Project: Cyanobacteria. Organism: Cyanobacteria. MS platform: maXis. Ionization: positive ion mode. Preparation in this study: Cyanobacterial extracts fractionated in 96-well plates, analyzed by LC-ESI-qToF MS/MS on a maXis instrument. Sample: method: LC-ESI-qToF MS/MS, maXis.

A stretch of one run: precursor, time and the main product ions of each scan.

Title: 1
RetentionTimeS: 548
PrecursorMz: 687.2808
mz_array: [219.134, 262.923, 414.855, 523.173, 535.597, 556.209, 656.262, 657.269, 684.438, 687.282]
intensity_array: [10, 13, 12, 10, 10, 15, 16, 12, 10, 100]

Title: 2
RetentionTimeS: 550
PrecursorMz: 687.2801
mz_array: [523.176, 541.182, 556.215, 595.233, 614.237, 655.235, 656.259, 657.266, 658.251, 687.278]
intensity_array: [4, 7, 6, 3, 3, 3, 15, 8, 4, 100]

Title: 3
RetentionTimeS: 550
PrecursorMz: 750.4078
mz_array: [157.088, 409.790, 494.576, 654.300, 693.344, 709.379, 710.378, 711.378, 712.378, 713.368]
intensity_array: [11, 10, 14, 13, 13, 100, 50, 49, 21, 11]

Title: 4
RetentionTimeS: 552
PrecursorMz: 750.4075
mz_array: [133.069, 158.967, 184.076, 381.313, 693.343, 694.341, 709.378, 710.380, 711.378, 712.377]
intensity_array: [7, 7, 7, 8, 8, 13, 100, 44, 51, 27]

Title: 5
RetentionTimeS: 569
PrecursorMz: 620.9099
mz_array: [121.062, 182.099, 220.921, 235.124, 250.046, 322.086, 380.277, 475.149, 618.432, 620.903]
intensity_array: [26, 27, 30, 23, 23, 26, 29, 27, 42, 100]

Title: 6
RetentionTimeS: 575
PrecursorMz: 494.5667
mz_array: [158.962, 226.949, 242.281, 288.711, 362.934, 371.714, 426.867, 441.230, 492.558, 494.566]
intensity_array: [2, 8, 3, 2, 3, 2, 2, 2, 6, 100]

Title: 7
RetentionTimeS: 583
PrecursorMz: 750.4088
mz_array: [147.122, 294.941, 494.568, 655.324, 694.340, 709.377, 710.388, 711.384, 712.379, 713.386]
intensity_array: [8, 6, 9, 7, 8, 100, 41, 52, 35, 12]

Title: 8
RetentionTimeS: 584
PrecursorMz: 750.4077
mz_array: [233.134, 259.145, 430.899, 631.413, 709.378, 710.007, 710.382, 711.378, 712.379, 721.145]
intensity_array: [8, 8, 9, 8, 88, 8, 47, 100, 44, 8]

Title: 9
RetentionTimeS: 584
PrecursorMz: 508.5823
mz_array: [133.085, 173.127, 256.307, 284.290, 300.777, 305.065, 329.243, 330.246, 423.316, 508.583]
intensity_array: [12, 11, 11, 10, 11, 10, 9, 9, 10, 100]

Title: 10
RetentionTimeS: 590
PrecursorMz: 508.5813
mz_array: [207.211, 235.250, 256.265, 268.314, 281.042, 297.029, 438.737, 453.785, 499.292, 508.579]
intensity_array: [9, 10, 9, 10, 10, 10, 10, 9, 9, 100]

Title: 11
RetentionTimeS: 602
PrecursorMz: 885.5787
mz_array: [301.135, 413.266, 414.269, 494.566, 495.298, 495.564, 496.302, 496.573, 497.313, 885.572]
intensity_array: [4, 39, 14, 40, 100, 10, 32, 6, 5, 4]

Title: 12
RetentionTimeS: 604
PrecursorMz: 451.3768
mz_array: [155.030, 200.857, 246.852, 266.897, 391.135, 412.716, 413.266, 413.372, 414.275, 451.373]
intensity_array: [8, 7, 8, 7, 7, 9, 44, 7, 9, 100]

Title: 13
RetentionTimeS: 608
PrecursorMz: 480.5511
mz_array: [207.960, 224.114, 242.287, 283.077, 384.218, 413.259, 429.341, 432.758, 478.234, 480.549]
intensity_array: [7, 8, 8, 7, 7, 8, 7, 7, 8, 100]

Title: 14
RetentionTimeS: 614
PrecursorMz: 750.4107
mz_array: [413.267, 414.266, 415.275, 693.341, 696.336, 709.378, 710.387, 711.379, 712.383, 746.847]
intensity_array: [31, 19, 11, 11, 10, 100, 67, 64, 26, 9]

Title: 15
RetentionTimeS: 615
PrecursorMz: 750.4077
mz_array: [158.964, 226.952, 413.261, 414.270, 709.378, 710.383, 711.378, 712.384, 746.838, 747.845]
intensity_array: [6, 9, 28, 15, 100, 37, 42, 14, 10, 7]

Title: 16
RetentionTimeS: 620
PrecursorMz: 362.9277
mz_array: [95.086, 158.963, 226.952, 228.952, 298.024, 360.227, 360.326, 361.169, 361.239, 361.325]
intensity_array: [10, 39, 100, 13, 9, 14, 39, 9, 21, 25]

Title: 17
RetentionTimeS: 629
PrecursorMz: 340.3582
mz_array: [121.097, 153.131, 163.148, 195.169, 201.863, 297.984, 298.301, 322.325, 338.346, 340.356]
intensity_array: [9, 7, 8, 8, 9, 9, 9, 8, 26, 100]

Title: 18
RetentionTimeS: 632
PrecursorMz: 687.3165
mz_array: [226.953, 362.946, 483.215, 509.199, 542.225, 641.277, 643.287, 684.519, 685.441, 687.316]
intensity_array: [9, 6, 7, 6, 8, 7, 13, 7, 14, 100]

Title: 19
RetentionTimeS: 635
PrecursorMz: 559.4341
mz_array: [111.005, 245.036, 357.911, 467.348, 493.139, 513.390, 514.393, 515.390, 539.936, 559.431]
intensity_array: [7, 7, 6, 10, 6, 37, 19, 6, 7, 100]

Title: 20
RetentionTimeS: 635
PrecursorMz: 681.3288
mz_array: [146.115, 503.243, 548.395, 549.287, 550.285, 593.273, 594.278, 677.444, 678.474, 681.328]
intensity_array: [15, 24, 10, 37, 17, 66, 21, 11, 13, 100]

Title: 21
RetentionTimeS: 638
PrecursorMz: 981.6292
mz_array: [226.949, 257.060, 294.936, 406.161, 519.257, 723.468, 947.619, 964.621, 979.602, 981.633]
intensity_array: [18, 14, 11, 11, 12, 12, 11, 11, 12, 100]

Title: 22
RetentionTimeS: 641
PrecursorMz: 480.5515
mz_array: [195.058, 198.215, 242.281, 256.304, 334.309, 384.886, 385.226, 392.199, 401.944, 480.548]
intensity_array: [7, 7, 6, 7, 6, 6, 8, 6, 8, 100]

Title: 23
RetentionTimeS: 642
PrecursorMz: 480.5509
mz_array: [256.298, 263.103, 268.173, 278.190, 312.827, 397.748, 439.208, 441.295, 462.787, 480.551]
intensity_array: [9, 8, 6, 6, 6, 6, 6, 16, 6, 100]

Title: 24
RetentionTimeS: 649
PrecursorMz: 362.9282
mz_array: [91.019, 149.119, 159.041, 189.071, 198.235, 227.063, 251.005, 360.411, 361.328, 361.412]
intensity_array: [12, 7, 62, 7, 8, 100, 7, 17, 7, 17]

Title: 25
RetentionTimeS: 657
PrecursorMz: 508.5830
mz_array: [227.007, 279.244, 301.253, 302.256, 306.974, 422.785, 476.410, 492.666, 497.431, 506.680]
intensity_array: [72, 75, 65, 96, 68, 61, 62, 61, 67, 100]

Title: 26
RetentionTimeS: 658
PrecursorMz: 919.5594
mz_array: [506.265, 518.241, 519.264, 535.248, 563.269, 564.255, 622.277, 623.295, 651.280, 919.558]
intensity_array: [18, 18, 15, 20, 18, 19, 17, 20, 23, 100]

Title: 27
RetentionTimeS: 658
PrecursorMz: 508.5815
mz_array: [149.845, 270.322, 371.171, 438.275, 453.768, 505.310, 506.320, 506.432, 506.501, 508.580]
intensity_array: [4, 5, 4, 4, 4, 4, 4, 7, 4, 100]

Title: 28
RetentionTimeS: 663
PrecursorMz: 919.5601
mz_array: [477.375, 518.351, 535.364, 535.397, 536.363, 549.381, 563.397, 579.418, 622.431, 623.427]
intensity_array: [61, 100, 56, 45, 68, 53, 74, 53, 45, 43]

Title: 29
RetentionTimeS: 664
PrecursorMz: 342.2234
mz_array: [111.081, 116.110, 163.122, 175.956, 186.183, 233.896, 301.083, 340.186, 340.358, 342.218]
intensity_array: [5, 6, 6, 6, 6, 5, 5, 7, 100, 10]

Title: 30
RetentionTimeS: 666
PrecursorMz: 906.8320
mz_array: [227.005, 295.017, 537.356, 555.372, 556.378, 581.358, 613.395, 631.400, 632.406, 635.031]
intensity_array: [46, 42, 71, 57, 61, 64, 65, 60, 100, 42]

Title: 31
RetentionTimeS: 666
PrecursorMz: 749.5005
mz_array: [158.144, 494.687, 495.697, 634.833, 709.552, 710.556, 711.550, 712.554, 746.019, 747.024]
intensity_array: [14, 14, 15, 11, 76, 38, 100, 29, 27, 18]

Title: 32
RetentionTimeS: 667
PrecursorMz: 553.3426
mz_array: [201.214, 209.181, 220.181, 273.155, 416.404, 441.325, 497.399, 498.402, 499.409, 550.758]
intensity_array: [5, 9, 5, 4, 6, 13, 100, 30, 7, 9]

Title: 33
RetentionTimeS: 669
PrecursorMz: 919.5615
mz_array: [226.957, 477.260, 478.267, 518.231, 536.242, 578.273, 578.302, 591.268, 622.280, 919.554]
intensity_array: [23, 20, 16, 37, 20, 16, 18, 18, 18, 100]

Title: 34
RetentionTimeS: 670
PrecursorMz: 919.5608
mz_array: [226.951, 477.265, 518.225, 535.251, 536.239, 545.244, 563.275, 564.262, 623.288, 919.563]
intensity_array: [20, 13, 11, 14, 12, 12, 17, 16, 12, 100]

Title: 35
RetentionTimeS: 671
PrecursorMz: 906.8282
mz_array: [226.952, 537.226, 538.232, 555.240, 575.260, 581.216, 587.267, 613.240, 631.253, 903.578]
intensity_array: [100, 54, 34, 37, 50, 49, 39, 55, 99, 39]

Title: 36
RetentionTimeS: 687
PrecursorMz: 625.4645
mz_array: [122.092, 149.108, 158.965, 163.145, 226.948, 340.358, 582.483, 584.476, 623.557, 625.462]
intensity_array: [8, 10, 13, 9, 14, 14, 9, 8, 8, 100]

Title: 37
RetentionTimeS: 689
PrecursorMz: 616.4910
mz_array: [158.964, 161.057, 226.951, 379.912, 432.311, 549.375, 613.908, 614.378, 614.486, 616.490]
intensity_array: [12, 8, 11, 10, 7, 6, 6, 7, 9, 100]

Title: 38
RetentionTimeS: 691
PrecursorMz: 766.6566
mz_array: [159.001, 227.007, 235.884, 295.014, 363.016, 431.021, 474.497, 499.025, 523.737, 727.653]
intensity_array: [24, 100, 11, 11, 13, 29, 11, 17, 11, 24]

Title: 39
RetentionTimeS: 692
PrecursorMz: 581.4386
mz_array: [99.129, 119.138, 255.301, 278.298, 380.098, 479.773, 480.737, 480.779, 536.839, 578.922]
intensity_array: [49, 44, 43, 47, 100, 43, 63, 65, 47, 69]

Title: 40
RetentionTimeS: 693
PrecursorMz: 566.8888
mz_array: [159.041, 160.043, 227.061, 322.071, 363.099, 431.122, 499.142, 510.803, 520.844, 566.883]
intensity_array: [44, 11, 100, 11, 67, 27, 15, 10, 10, 20]

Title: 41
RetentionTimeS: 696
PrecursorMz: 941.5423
mz_array: [227.064, 363.108, 515.481, 537.492, 631.549, 699.613, 700.608, 701.632, 853.930, 938.998]
intensity_array: [57, 33, 29, 38, 27, 100, 32, 30, 24, 29]

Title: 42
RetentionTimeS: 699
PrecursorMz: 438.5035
mz_array: [135.116, 159.042, 190.226, 227.058, 278.305, 304.980, 371.334, 389.371, 425.651, 438.501]
intensity_array: [88, 88, 93, 81, 81, 68, 67, 70, 100, 67]

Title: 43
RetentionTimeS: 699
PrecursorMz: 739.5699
mz_array: [197.176, 213.178, 227.059, 249.273, 301.272, 431.122, 499.148, 609.729, 610.733, 737.863]
intensity_array: [37, 45, 100, 32, 36, 37, 31, 87, 33, 30]

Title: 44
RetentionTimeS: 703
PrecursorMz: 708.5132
mz_array: [439.411, 495.502, 496.506, 497.509, 551.597, 552.599, 607.677, 608.683, 663.768, 665.787]
intensity_array: [30, 100, 27, 18, 30, 24, 27, 14, 59, 15]

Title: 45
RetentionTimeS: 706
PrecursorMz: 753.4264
mz_array: [227.060, 263.260, 685.765, 686.770, 687.771, 709.718, 710.733, 711.721, 712.729, 750.876]
intensity_array: [24, 13, 100, 70, 29, 40, 22, 23, 18, 19]

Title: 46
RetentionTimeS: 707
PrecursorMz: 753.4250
mz_array: [685.767, 685.831, 686.763, 687.769, 709.728, 710.727, 711.721, 712.695, 751.776, 751.824]
intensity_array: [100, 9, 70, 17, 20, 13, 23, 13, 12, 9]

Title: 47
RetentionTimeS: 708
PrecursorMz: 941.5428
mz_array: [227.062, 277.276, 277.310, 278.313, 279.236, 279.291, 431.123, 635.172, 699.610, 939.971]
intensity_array: [33, 34, 100, 13, 14, 13, 23, 27, 23, 13]

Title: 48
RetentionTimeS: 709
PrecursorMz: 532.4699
mz_array: [121.160, 147.185, 157.173, 159.195, 161.209, 185.220, 227.063, 363.101, 529.637, 529.681]
intensity_array: [17, 17, 24, 16, 26, 17, 100, 22, 15, 28]

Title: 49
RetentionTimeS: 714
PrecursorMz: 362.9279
mz_array: [51.036, 90.999, 159.003, 177.009, 227.007, 268.323, 293.279, 360.330, 361.249, 361.326]
intensity_array: [5, 6, 66, 6, 100, 4, 4, 4, 8, 4]

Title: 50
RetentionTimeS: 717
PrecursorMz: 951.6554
mz_array: [431.119, 565.559, 653.754, 709.813, 739.868, 749.849, 750.854, 918.097, 949.075, 950.098]
intensity_array: [14, 15, 19, 17, 15, 26, 18, 24, 15, 100]

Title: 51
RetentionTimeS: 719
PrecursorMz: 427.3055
mz_array: [90.999, 146.152, 159.003, 227.007, 363.013, 390.148, 402.312, 425.339, 425.395, 425.438]
intensity_array: [7, 9, 15, 100, 11, 8, 7, 10, 9, 7]

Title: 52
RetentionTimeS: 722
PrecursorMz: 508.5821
mz_array: [226.955, 240.266, 256.262, 270.322, 284.331, 337.815, 371.087, 454.815, 475.317, 508.577]
intensity_array: [7, 7, 9, 8, 7, 7, 7, 9, 7, 100]

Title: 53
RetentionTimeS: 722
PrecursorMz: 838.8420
mz_array: [158.967, 226.950, 294.938, 362.921, 430.910, 521.267, 566.883, 702.860, 704.856, 753.594]
intensity_array: [26, 100, 13, 22, 24, 10, 40, 29, 12, 12]

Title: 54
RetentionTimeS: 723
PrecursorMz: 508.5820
mz_array: [158.963, 270.323, 282.322, 284.302, 284.349, 321.333, 438.508, 463.409, 469.371, 508.579]
intensity_array: [6, 7, 7, 6, 7, 8, 11, 6, 7, 100]

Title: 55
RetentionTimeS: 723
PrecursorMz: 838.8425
mz_array: [158.965, 226.952, 294.938, 362.933, 430.904, 498.895, 566.889, 634.874, 702.859, 838.839]
intensity_array: [25, 100, 12, 14, 10, 10, 25, 15, 16, 9]

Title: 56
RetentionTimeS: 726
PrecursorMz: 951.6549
mz_array: [227.009, 337.198, 517.373, 534.390, 707.478, 708.492, 751.690, 752.689, 885.859, 949.799]
intensity_array: [16, 14, 19, 22, 15, 14, 76, 43, 25, 100]

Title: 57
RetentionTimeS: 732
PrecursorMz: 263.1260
mz_array: [46.914, 121.083, 135.003, 164.956, 185.121, 242.873, 261.007, 261.133, 261.164, 263.125]
intensity_array: [7, 7, 6, 6, 6, 9, 13, 24, 15, 100]

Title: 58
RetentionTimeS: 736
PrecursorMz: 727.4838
mz_array: [226.948, 362.930, 642.381, 685.433, 686.439, 687.433, 723.496, 725.468, 725.605, 727.481]
intensity_array: [3, 2, 2, 25, 11, 2, 2, 3, 2, 100]

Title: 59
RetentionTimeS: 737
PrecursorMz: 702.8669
mz_array: [158.963, 226.951, 362.927, 430.914, 431.929, 466.553, 494.565, 498.897, 566.884, 699.574]
intensity_array: [13, 77, 27, 100, 17, 14, 13, 14, 24, 14]

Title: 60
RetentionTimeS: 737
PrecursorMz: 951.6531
mz_array: [354.160, 435.206, 517.261, 524.287, 768.519, 863.564, 933.640, 934.638, 949.622, 951.652]
intensity_array: [29, 29, 17, 30, 19, 27, 18, 22, 45, 100]
